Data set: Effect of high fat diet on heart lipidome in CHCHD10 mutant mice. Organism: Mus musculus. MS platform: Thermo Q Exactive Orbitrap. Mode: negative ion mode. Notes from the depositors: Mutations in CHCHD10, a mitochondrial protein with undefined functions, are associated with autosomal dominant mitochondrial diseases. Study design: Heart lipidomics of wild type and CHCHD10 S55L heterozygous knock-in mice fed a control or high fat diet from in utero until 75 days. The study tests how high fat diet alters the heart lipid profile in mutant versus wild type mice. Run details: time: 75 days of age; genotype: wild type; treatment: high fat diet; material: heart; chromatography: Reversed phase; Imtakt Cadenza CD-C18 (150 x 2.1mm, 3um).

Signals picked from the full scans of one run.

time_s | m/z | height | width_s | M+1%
1544 | 830.5949 | 9.2e4 | 5 | 47
1544 | 878.5945 | 8.9e4 | 5 | 52
1544 | 826.5631 | 7.3e4 | 5 | -
1544 | 804.5790 | 7.2e4 | 5 | -
1544 | 746.5156 | 7.2e4 | 5 | 55
1544 | 762.5103 | 5.8e4 | 5 | -
1544 | 850.5635 | 5.3e4 | 5 | 65
1544 | 750.5465 | 5.2e4 | 5 | -
1544 | 880.6077 | 4.7e4 | 6 | -
1544 | 788.5250 | 4.3e4 | 5 | -
1544 | 802.5635 | 4.1e4 | 5 | -
1544 | 742.5420 | 3.9e4 | 7 | -
1544 | 764.5259 | 3.7e4 | 5 | -
1544 | 835.5340 | 3.7e4 | 6 | -
1549 | 269.0440 | 4.5e4 | 160 | -
1554 | 1258.1279 | 9.4e4 | 9 | 99
1554 | 481.1246 | 4.2e4 | 135 | -
1555 | 495.1099 | 6.1e4 | 123 | -
1562 | 774.5466 | 8.9e4 | 5 | 49
1562 | 885.5519 | 8.1e4 | 5 | -
1562 | 878.5944 | 6.3e4 | 5 | -
1562 | 830.5944 | 6.2e4 | 5 | -
1562 | 792.5550 | 6.2e4 | 5 | -
1562 | 832.6103 | 6.1e4 | 5 | -
1562 | 850.5632 | 5.1e4 | 5 | -
1562 | 855.5980 | 4.8e4 | 5 | -
1562 | 762.5104 | 4.6e4 | 5 | -
1562 | 750.5473 | 4.2e4 | 5 | -
1562 | 788.5253 | 3.9e4 | 7 | -
1573 | 231.9438 | 3.7e4 | 131 | -
1583 | 766.5411 | 1.2e5 | 5 | -
1583 | 774.5464 | 6.7e4 | 5 | 56
1583 | 830.5948 | 4.4e4 | 6 | -
1583 | 832.6088 | 4.3e4 | 5 | -
1583 | 504.1354 | 3.6e4 | 139 | -
1614 | 379.1570 | 9.1e4 | 160 | -
1615 | 407.1882 | 6.2e4 | 159 | -
1620 | 393.1728 | 8.6e4 | 148 | -
1638 | 316.9100 | 4.7e4 | 11 | -
1639 | 231.9322 | 1.7e5 | 14 | -
1639 | 384.8980 | 4.6e4 | 11 | -
1641 | 254.0652 | 1.1e5 | 217 | -
1641 | 299.9199 | 5.9e4 | 20 | -
1641 | 322.0528 | 4.3e4 | 128 | -
1641 | 341.1097 | 4.2e4 | 16 | -
1643 | 458.0282 | 7.9e4 | 9 | -
1643 | 622.8800 | 7.2e4 | 6 | -
1643 | 595.8609 | 6.9e4 | 7 | -
1643 | 527.8730 | 6.5e4 | 6 | -
1643 | 554.8923 | 6.2e4 | 6 | -
1643 | 387.1156 | 5.3e4 | 15 | -
1643 | 390.0406 | 5.2e4 | 10 | -
1643 | 690.8673 | 5.2e4 | 6 | -
1643 | 486.9052 | 4.6e4 | 6 | -
1643 | 758.8560 | 4.5e4 | 5 | -
1643 | 459.8855 | 3.9e4 | 6 | -
1644 | 605.8908 | 3.1e5 | 7 | -
1644 | 537.9026 | 2.7e5 | 9 | 6
1644 | 673.8782 | 2.3e5 | 7 | -
1644 | 469.9142 | 2.0e5 | 10 | -
1644 | 741.8657 | 1.9e5 | 7 | -
1644 | 333.9390 | 1.6e5 | 11 | -
1644 | 401.9263 | 1.4e5 | 12 | -
1644 | 578.8706 | 1.4e5 | 9 | 12
1644 | 510.8826 | 1.1e5 | 9 | -
1644 | 442.8951 | 9.5e4 | 7 | -
1644 | 503.8824 | 9.0e4 | 10 | -
1644 | 435.8950 | 8.0e4 | 9 | -
1644 | 367.9074 | 7.5e4 | 14 | -
1644 | 526.0157 | 7.3e4 | 7 | 21
1644 | 265.9513 | 7.1e4 | 13 | -
1644 | 306.9199 | 6.6e4 | 11 | -
1644 | 594.0036 | 6.4e4 | 9 | -
1644 | 729.9789 | 6.3e4 | 7 | -
1644 | 661.9914 | 5.8e4 | 7 | -
1644 | 663.8492 | 5.7e4 | 6 | -
1644 | 797.9669 | 5.4e4 | 7 | -
1644 | 639.8578 | 5.2e4 | 7 | -
1644 | 731.8366 | 5.0e4 | 6 | -
1644 | 374.9073 | 5.0e4 | 12 | -
1644 | 512.8791 | 4.7e4 | 9 | -
1644 | 799.8233 | 4.0e4 | 9 | -
1644 | 865.9551 | 3.9e4 | 7 | -
1644 | 867.8123 | 3.7e4 | 11 | -
1645 | 792.8624 | 4.2e5 | 7 | 14
1645 | 249.9787 | 3.0e5 | 7 | 6
1645 | 860.8501 | 2.9e5 | 6 | 14
1645 | 928.8384 | 1.7e5 | 6 | 19
1645 | 809.8523 | 1.6e5 | 7 | -
1645 | 439.8893 | 1.4e5 | 6 | -
1645 | 877.8391 | 1.3e5 | 7 | -
1645 | 507.8770 | 1.2e5 | 6 | -
1645 | 646.8586 | 1.2e5 | 9 | -
1645 | 714.8457 | 1.2e5 | 9 | -
1645 | 643.8522 | 9.8e4 | 6 | -
1645 | 782.8340 | 9.8e4 | 10 | -
1645 | 575.8644 | 9.7e4 | 6 | -
1645 | 371.9018 | 9.4e4 | 6 | -
1645 | 711.8401 | 8.5e4 | 6 | -
1645 | 779.8280 | 8.2e4 | 5 | -
